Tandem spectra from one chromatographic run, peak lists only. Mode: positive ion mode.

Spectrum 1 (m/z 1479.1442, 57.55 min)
718.6716: 24
719.6360: 29
720.6550: 100
721.6184: 24
732.6982: 6
733.6591: 5
734.6384: 19
735.7026: 11
744.6936: 10
745.6160: 7
758.6396: 26
759.6719: 28
760.6240: 78
761.7073: 37
762.6683: 4
772.6943: 5
774.6582: 15
775.6725: 5
903.7521: 4
942.9512: 4
943.7845: 11
1420.2572: 6
1421.2861: 7

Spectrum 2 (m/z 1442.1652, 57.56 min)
719.8612: 4
720.6854: 74
721.6666: 100
722.6545: 39
734.6931: 14
735.6792: 15
736.8043: 4
903.8483: 5
904.7531: 11
1382.2435: 4
1383.2629: 5

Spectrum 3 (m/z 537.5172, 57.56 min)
99.1270: 9
111.1199: 7
113.0491: 12
125.1074: 9
128.1534: 6
141.0739: 30
155.0906: 35
169.1222: 27
183.1490: 20
225.2705: 41
239.2594: 9
251.2447: 5
253.1562: 6
263.3181: 37
281.2444: 100
297.2609: 44
409.8778: 4
519.5054: 12

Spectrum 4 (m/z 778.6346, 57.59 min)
184.0708: 100
185.0744: 37
186.0753: 34
187.0786: 5

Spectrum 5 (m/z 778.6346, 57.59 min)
184.0757: 32
185.0892: 19
186.0714: 23
283.2916: 4
363.1368: 5
388.3183: 11
389.3427: 12
390.2882: 14
391.3139: 17
392.2776: 14
394.1018: 15
418.4191: 7
462.5594: 8
464.2407: 8
490.5182: 8
495.3276: 12
497.3789: 25
506.3986: 5
523.4257: 23
527.1678: 5
537.9949: 5
592.6505: 7
635.6671: 5
637.5673: 100
657.7748: 43
680.9479: 8
719.6456: 55
720.7668: 5
736.6863: 4
748.6267: 4
760.6816: 25

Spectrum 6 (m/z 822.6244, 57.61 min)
184.0100: 86
185.0729: 7
508.6987: 5
537.7024: 12
556.5048: 5
639.6583: 19
740.5923: 4
763.5997: 100

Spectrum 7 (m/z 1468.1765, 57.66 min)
720.6545: 61
721.6238: 100
722.6385: 57
723.6062: 13
724.7010: 5
734.7169: 9
735.6589: 16
736.7072: 7
745.6558: 13
746.6699: 63
747.6447: 96
748.6301: 50
760.7245: 11
761.6494: 17
762.6732: 8
904.6702: 7
905.7223: 5
929.8671: 5
930.6920: 8
931.7250: 6
1409.1884: 8

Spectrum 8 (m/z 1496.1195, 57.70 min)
104.1057: 6
124.9983: 6
184.0710: 100
185.0745: 22
186.0758: 6
198.0867: 10
464.3449: 8
1269.5939: 5
1298.2959: 11

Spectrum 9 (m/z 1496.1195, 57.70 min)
720.6296: 36
721.6288: 100
722.6888: 71
723.6744: 44
734.6425: 15
736.7634: 8
744.6396: 6
747.8195: 14
748.7280: 30
749.7990: 15
750.7384: 9
751.5671: 15
760.6716: 6
761.9269: 5
774.7324: 16
775.8093: 47
776.7180: 58
777.7010: 27
789.6403: 8
790.6312: 8
845.2279: 8
856.7843: 5
857.6190: 5
869.2380: 5
906.5867: 7
932.6942: 8
960.9227: 5
1124.6375: 88
1125.5594: 65
1126.4401: 14
1137.2159: 62
1138.1581: 67
1138.9415: 14
1322.7594: 5
1438.2747: 15
1492.7943: 7

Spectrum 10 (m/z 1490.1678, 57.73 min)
720.6389: 26
744.6741: 93
745.6811: 45
746.6723: 100
758.6782: 15
759.6330: 8
760.6792: 11
770.6613: 24
927.7177: 9
929.7068: 5
1431.2164: 5

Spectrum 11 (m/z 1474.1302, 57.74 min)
381.3712: 15
477.6624: 28
515.1158: 11
535.2236: 11
623.0353: 15
673.9149: 11
723.7589: 25
725.8292: 20
728.9335: 18
730.7729: 15
742.6466: 34
754.6843: 43
756.3900: 13
758.8385: 22
794.5830: 12
812.1929: 11
912.5452: 11
925.0944: 13
1067.4518: 12
1113.2295: 86
1114.1049: 100
1134.4575: 11
1241.7067: 11
1260.4614: 12
1270.1835: 11
1288.5480: 17
1302.3008: 13
1313.5553: 18
1344.0226: 37
1350.8037: 12
1378.8066: 12
1414.0275: 15
1415.2441: 27
1438.7422: 15
1460.8962: 38
1464.8857: 11

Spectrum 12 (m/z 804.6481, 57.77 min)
184.0710: 100
185.0747: 17
186.0752: 14

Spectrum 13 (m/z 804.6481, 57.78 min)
154.9355: 17
182.9969: 17
185.9978: 19
209.0340: 4
215.9810: 8
246.1374: 6
280.1136: 5
317.0202: 8
322.3358: 9
338.2591: 6
348.8396: 6
379.3608: 6
414.3381: 15
453.0969: 9
464.2648: 28
522.5090: 12
523.4370: 13
556.9628: 5
587.1544: 10
591.3179: 5
598.1331: 6
605.6046: 34
616.0935: 17
628.0101: 5
633.9047: 11
634.6095: 8
638.0683: 7
642.7278: 45
663.6118: 9
664.3639: 7
719.8469: 11
736.5741: 8
742.6195: 16
745.6705: 100
764.0956: 7
787.6664: 42

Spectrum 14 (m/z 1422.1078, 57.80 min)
308.3133: 23
342.4066: 13
374.9220: 12
407.1698: 13
414.0467: 11
446.0413: 11
451.9763: 14
580.2340: 59
598.6488: 11
645.8480: 30
664.5571: 16
708.2830: 15
740.1348: 14
830.2729: 19
858.9133: 17
893.0731: 12
920.5952: 20
922.7141: 22
942.6508: 43
1008.7618: 12
1023.6621: 11
1111.8719: 19
1126.3552: 12
1138.7672: 12
1166.4714: 14
1226.7924: 18
1229.1951: 12
1264.2283: 13
1296.1992: 11
1297.5275: 20
1301.4568: 71
1344.4878: 100
1362.8492: 23
1390.7061: 21
1392.1965: 16
1415.1948: 29

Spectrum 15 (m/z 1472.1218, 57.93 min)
359.3579: 6
369.4235: 7
409.2191: 5
566.9043: 6
620.8727: 9
720.7681: 22
721.6202: 82
722.6194: 53
723.6858: 58
724.8182: 24
737.6591: 26
739.1278: 26
746.6990: 7
747.6471: 58
748.7122: 100
749.7781: 93
750.8035: 43
766.7780: 5
768.8060: 19
825.6195: 6
842.2439: 9
923.9655: 9
931.7213: 7
1031.2864: 5
1086.8512: 5
1093.4888: 7
1100.8003: 11
1130.0029: 9
1188.8484: 7
1267.7365: 6
1351.2526: 8
1374.3508: 8
1384.6384: 7
1412.2487: 42
1413.3116: 6
1463.8383: 6

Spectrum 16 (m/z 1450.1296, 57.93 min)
106.8998: 6
177.0694: 5
183.0049: 5
184.0709: 100
199.7675: 5
294.8271: 5
347.8910: 5
347.9226: 5
359.4379: 6
362.3227: 5
438.0789: 5
507.7918: 5
906.7274: 7
947.3477: 6
979.1254: 6
981.4788: 5
1019.4013: 6
1160.1150: 7
1185.2749: 9
1191.1611: 9
1226.3060: 6
1268.7965: 19
1297.4729: 14
1297.8259: 6
1386.2040: 6

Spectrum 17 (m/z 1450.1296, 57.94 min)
308.2153: 6
401.8041: 7
690.5546: 9
703.7677: 46
704.6003: 50
706.7255: 90
718.6021: 52
719.4410: 9
720.7078: 56
732.6830: 45
744.5477: 54
746.7092: 100
747.7318: 42
748.7612: 22
758.4648: 7
760.3693: 11
762.3737: 21
870.5779: 8
887.1871: 10
913.7825: 8
915.6942: 17
929.7024: 50
930.8090: 22
989.1050: 7
1037.9316: 7
1098.1636: 6
1133.2089: 7
1195.0405: 10
1253.6967: 9
1260.8944: 6
1272.0150: 16
1337.9209: 6
1349.9438: 8
1391.2870: 19
1399.8483: 18
1437.6558: 6

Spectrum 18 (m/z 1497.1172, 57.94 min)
124.9985: 8
184.0711: 100
185.0745: 22
186.0753: 12

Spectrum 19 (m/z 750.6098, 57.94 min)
184.0711: 100
185.0747: 45
186.0753: 46
187.0789: 10

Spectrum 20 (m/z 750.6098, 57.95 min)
184.0266: 100
185.0907: 49
186.1114: 58
187.0279: 8
188.0611: 5
364.2945: 9
390.3205: 9
392.3670: 8
707.6545: 7

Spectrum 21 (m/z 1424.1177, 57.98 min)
325.8964: 29
398.0633: 38
418.8358: 19
424.7589: 54
430.3350: 100
438.1140: 33
551.2538: 37
583.2167: 18
584.7264: 25
604.9009: 33
686.0546: 59
787.6569: 18
840.3651: 39
849.2751: 24
850.6592: 28
861.1451: 26
864.2488: 54
871.9617: 17
879.2865: 36
1061.8323: 16
1085.1482: 92
1112.8663: 25
1121.5060: 40
1125.9907: 22
1148.7609: 16
1162.1825: 17
1197.2228: 27
1294.2367: 33
1352.9122: 21
1360.8467: 19
1388.8448: 44
1395.9093: 48
1397.7788: 29

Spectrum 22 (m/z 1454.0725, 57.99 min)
448.0454: 6
539.2921: 9
551.4395: 6
562.5200: 7
575.4501: 5
587.7852: 5
706.5732: 50
707.6346: 50
718.8741: 8
720.0181: 14
720.7531: 82
721.6589: 71
732.6595: 77
733.8763: 61
734.7747: 84
746.8173: 74
747.7143: 100
748.7248: 9
749.7533: 11
752.6217: 7
761.6680: 21
787.8285: 8
829.6681: 10
872.8694: 5
890.7332: 17
916.8097: 23
930.8705: 16
931.6854: 10
1106.6609: 6
1149.8500: 5
1296.6765: 8
1341.1331: 5
1361.2174: 6
1394.2925: 11
1404.4155: 6
1436.3027: 14

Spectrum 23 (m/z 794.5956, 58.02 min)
184.0514: 100
526.4673: 17
653.6912: 6
735.7355: 22
794.5986: 7

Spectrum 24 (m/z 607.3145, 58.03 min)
147.1150: 10
148.1187: 10
159.0178: 5
159.0788: 6
184.0700: 5
223.0490: 35
224.0527: 31
225.0519: 6
226.0682: 4
241.0593: 9
242.0622: 9
272.2052: 4
279.1111: 69
280.1144: 100
281.1168: 51
297.1215: 12
298.1257: 17
299.1271: 8
336.1764: 7
337.1818: 5
343.0822: 7
344.0860: 12
345.0874: 9
361.0920: 5
362.0967: 9
363.0990: 6
418.1573: 4
419.1611: 5
438.1273: 4
495.1891: 7
607.3140: 33

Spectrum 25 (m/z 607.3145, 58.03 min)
159.0605: 5
215.1583: 6
216.1968: 6
223.1011: 6
223.9692: 7
240.9985: 9
242.0731: 9
243.1514: 8
271.1519: 15
272.1596: 28
273.1758: 14
279.0482: 24
280.0658: 37
281.0843: 24
297.1235: 8
298.0652: 14
299.1565: 10
335.1433: 35
336.1506: 67
337.1642: 50
354.2078: 7
355.1516: 5
438.2114: 4
439.2397: 6
494.2083: 16
495.1878: 37
550.2545: 18
551.2567: 100

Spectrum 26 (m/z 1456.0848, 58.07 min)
107.9771: 6
184.0714: 100
185.0756: 7
207.0061: 6
248.8257: 6
311.2026: 6
340.7037: 5
554.6213: 5
681.7819: 5
813.1520: 6
1052.1736: 6
1269.8379: 12
1298.5199: 23
1317.2281: 6

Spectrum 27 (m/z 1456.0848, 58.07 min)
369.8768: 11
398.1797: 15
469.5463: 19
544.5433: 10
601.8375: 11
606.5060: 14
637.0493: 15
649.5260: 9
682.5630: 14
720.7621: 18
734.5787: 22
754.6475: 100
762.6338: 22
766.1538: 23
800.9982: 11
807.6179: 9
829.2020: 10
924.5963: 9
952.9656: 10
1031.6443: 11
1041.5283: 14
1101.5092: 8
1115.3152: 17
1124.6320: 14
1233.1243: 12
1235.7805: 11
1295.2161: 9
1302.7986: 17
1338.0500: 10
1340.5146: 12
1408.3944: 10
1422.6840: 17
1423.5466: 42
1438.3005: 9
1446.7162: 11
1449.6395: 34

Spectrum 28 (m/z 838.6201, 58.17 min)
173.9924: 11
176.1893: 12
182.9868: 8
184.1877: 100
188.1132: 28
214.8285: 13
218.8849: 21
315.2654: 32
353.2521: 13
371.7628: 8
437.0630: 9
446.7541: 8
448.6829: 18
544.6974: 9
553.8867: 12
571.5172: 7
576.0427: 30
581.5717: 16
606.2183: 10
611.0501: 7
651.2903: 7
655.8804: 13
664.6898: 7
667.0500: 9
678.4506: 8
687.2971: 24
695.4620: 8
696.1748: 9
705.5427: 7
707.6936: 7
711.1743: 11
722.3782: 21
750.9629: 22
752.7721: 10
791.9766: 8
826.2964: 24

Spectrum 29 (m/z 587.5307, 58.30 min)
135.0811: 4
160.9883: 5
175.1452: 7
247.0567: 5
265.3035: 8
305.2724: 100
319.3672: 6
447.5242: 4
471.8020: 4
513.4629: 7
551.6835: 6
555.8942: 6
569.6567: 87
570.6595: 15

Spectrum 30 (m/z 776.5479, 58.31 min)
184.0711: 100
185.0750: 32
186.0753: 26
294.3134: 4
385.2691: 21
392.2879: 7

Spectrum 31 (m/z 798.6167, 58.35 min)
184.0569: 91
185.1903: 19
260.7887: 4
269.3301: 7
414.2754: 14
487.4565: 5
505.1922: 14
520.4645: 4
529.2146: 6
591.6876: 19
611.5150: 5
613.8152: 14
657.6387: 34
675.6835: 14
738.7283: 4
739.6011: 37
755.5692: 100
780.4291: 7
798.6256: 46

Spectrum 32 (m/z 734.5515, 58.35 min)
266.2872: 14
294.3176: 100
385.2516: 4
430.3202: 5
448.3226: 8
580.6882: 4
589.6499: 12
611.7755: 18

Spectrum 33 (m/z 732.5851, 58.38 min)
179.7888: 5
184.1138: 24
266.2615: 6
364.4151: 5
365.7738: 5
445.2137: 5
446.4409: 13
463.5453: 9
464.2878: 22
478.8971: 20
485.1003: 4
488.2408: 6
492.5472: 7
502.0496: 5
547.0333: 4
566.2930: 5
575.0310: 4
584.6257: 5
587.7344: 9
599.9756: 5
609.6483: 10
612.7072: 4
633.7275: 5
634.6991: 100
635.8618: 12
636.7841: 4
705.8378: 4
716.3027: 12

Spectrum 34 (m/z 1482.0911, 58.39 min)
524.7431: 10
630.7570: 15
720.7265: 100
721.7275: 46
722.6433: 44
734.8441: 18
735.6765: 60
736.6345: 47
746.8168: 64
747.7561: 54
748.5344: 20
760.6853: 22
761.7552: 64
762.6413: 34
774.6033: 15
807.6094: 19
918.9100: 33
925.0354: 18
930.4235: 10
934.1686: 18
970.6178: 12
1116.8424: 44
1220.4502: 12
1228.5780: 41
1264.9543: 12
1278.9662: 15
1312.0237: 22
1331.2803: 15
1333.0511: 18
1336.0319: 10
1348.4041: 11
1389.8447: 11
1403.3060: 17
1407.1440: 20
1416.1903: 16
1477.5372: 36

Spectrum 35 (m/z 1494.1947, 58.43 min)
720.6675: 7
721.6675: 6
746.6828: 83
747.6464: 100
748.6361: 21
760.6741: 12
761.6791: 16
772.6622: 6
773.6761: 7
929.6597: 7
930.7198: 9
1434.1881: 4

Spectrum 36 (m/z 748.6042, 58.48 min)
184.0336: 100
185.0096: 33
186.0252: 12

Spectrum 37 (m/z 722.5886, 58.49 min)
166.8969: 13
184.0652: 100
186.0860: 60
196.9266: 8
219.9163: 9
276.2502: 6
355.8824: 7
373.9947: 9
384.1922: 16
394.8949: 9
396.9646: 23
400.8587: 15
404.7833: 8
405.6926: 11
478.2027: 13
482.8602: 24
514.0883: 5
526.0012: 9
533.7119: 12
558.2098: 13
561.3447: 11
568.2300: 17
576.2490: 12
594.4142: 8
595.4590: 9
602.0775: 6
607.4585: 14
617.6351: 18
633.0358: 13
644.9655: 10
662.2478: 12
667.9335: 16
670.4034: 7
677.1331: 13
691.4799: 15
713.2008: 17

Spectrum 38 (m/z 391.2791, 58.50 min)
292.2966: 19
293.3000: 100
391.2760: 67

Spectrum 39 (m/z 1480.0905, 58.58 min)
361.2592: 4
390.4035: 7
392.3773: 13
462.6509: 4
611.7917: 9
720.0646: 12
720.7014: 21
721.6909: 6
728.5967: 32
733.6919: 18
734.7422: 70
746.7776: 100
747.7586: 14
748.6965: 12
752.6256: 42
760.6907: 22
762.7388: 12
774.7802: 5
904.9989: 6
916.9528: 10
917.6875: 8
929.8405: 7
979.0073: 8
1000.9783: 16
1421.2872: 25
1459.1809: 6

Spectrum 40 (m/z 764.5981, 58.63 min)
184.0712: 100
185.0747: 24
186.0754: 10

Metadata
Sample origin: Homo sapiens
MS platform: LTQ Orbitrap Velos
Material: cultured lung cells, lipid extract
Method: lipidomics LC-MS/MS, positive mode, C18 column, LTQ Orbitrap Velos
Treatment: pandemic H1N1 influenza virus (Cal04)
Time: 24 h
Extract: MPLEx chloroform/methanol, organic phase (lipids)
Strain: Calu-3
Study: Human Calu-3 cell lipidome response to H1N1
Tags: omics, lipidomics, H7N9
